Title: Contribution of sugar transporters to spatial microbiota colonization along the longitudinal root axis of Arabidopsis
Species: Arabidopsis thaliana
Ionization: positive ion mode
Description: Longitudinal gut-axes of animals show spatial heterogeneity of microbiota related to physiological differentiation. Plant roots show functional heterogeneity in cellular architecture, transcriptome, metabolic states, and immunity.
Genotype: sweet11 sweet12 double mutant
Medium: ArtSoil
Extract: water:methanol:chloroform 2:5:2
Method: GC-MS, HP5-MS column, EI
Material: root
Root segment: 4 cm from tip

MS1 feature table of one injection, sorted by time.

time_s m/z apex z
390 170.0 7.4e3 1
390 217.0 4.3e3 -
390 102.0 2.8e3 -
393 173.0 1.8e3 -
396 198.0 3.6e3 -
396 67.0 2.8e3 -
396 146.1 2.8e3 -
396 279.9 1.9e3 -
396 83.1 1.7e4 -
396 159.1 9.9e3 -
396 117.0 9.6e3 -
396 145.1 9.6e3 -
396 129.0 7.8e3 -
396 115.1 5.9e3 -
396 143.0 5.3e3 -
396 160.0 4.7e3 -
396 111.0 4.4e3 -
396 109.1 4.1e3 -
396 70.0 3.5e3 -
396 144.0 2.3e3 -
396 113.1 6.7e3 1
396 173.0 3.3e3 -
396 93.0 1.8e3 -
397 84.0 1.8e3 -
397 71.0 4.2e3 -
397 85.0 3.2e3 -
398 105.0 4.4e3 -
398 136.0 2.3e3 -
399 244.0 1.5e4 1
399 151.0 7.5e3 -
399 152.0 3.3e3 -
399 274.0 2.4e3 1
400 187.1 1.6e4 1
400 103.0 1.5e4 1
400 101.0 1.9e3 -
400 82.0 1.8e3 -
400 81.0 1.8e3 -
400 100.0 4.4e3 -
400 98.1 2.5e3 -
400 119.0 2.0e3 -
400 95.0 1.7e3 -
401 190.1 6.6e3 -
401 218.1 3.9e3 1
401 191.0 3.1e3 -
401 115.0 2.8e3 -
401 93.9 2.4e3 -
401 128.0 1.9e3 -
401 85.0 1.7e3 -
401 204.0 4.2e3 1
406 71.0 1.9e3 -
406 155.0 2.4e3 1
409 214.0 3.2e3 -
411 221.0 5.3e3 -
411 225.0 1.1e4 1
411 155.0 9.8e3 1
411 240.0 9.6e3 1
411 332.1 6.1e3 1
411 105.0 5.3e3 -
411 278.1 5.1e3 -
411 205.0 4.0e3 -
411 88.0 3.5e3 -
411 209.0 2.2e3 1
411 150.9 2.0e3 -
411 103.0 6.3e3 -
411 204.1 4.0e3 -
411 176.1 2.4e3 -
411 104.0 2.1e3 -
411 222.0 1.7e3 -
411 279.0 1.7e3 -
412 101.0 2.9e3 -
412 114.0 2.3e3 -
412 65.0 2.1e3 -
412 139.1 1.5e4 1
412 82.0 1.5e4 -
412 126.1 1.4e4 -
412 124.1 1.2e4 1
412 96.1 1.2e4 -
412 122.1 1.0e4 -
412 95.1 8.6e3 -
412 138.1 8.2e3 -
412 81.1 8.2e3 -
412 67.0 8.1e3 -
412 123.1 7.4e3 -
412 80.0 7.1e3 -
412 94.0 6.9e3 -
412 141.1 6.9e3 1
412 112.0 5.1e3 -
412 111.1 4.9e3 -
412 68.0 4.5e3 -
412 93.0 4.2e3 -
412 108.0 3.9e3 -
412 71.0 3.3e3 -
412 121.0 2.6e3 -
412 109.1 2.4e3 -
412 113.1 2.3e3 -
414 265.0 2.4e3 1
415 281.0 1.6e4 1
415 325.1 4.5e3 1
415 192.9 1.7e3 1
415 110.0 7.9e3 -
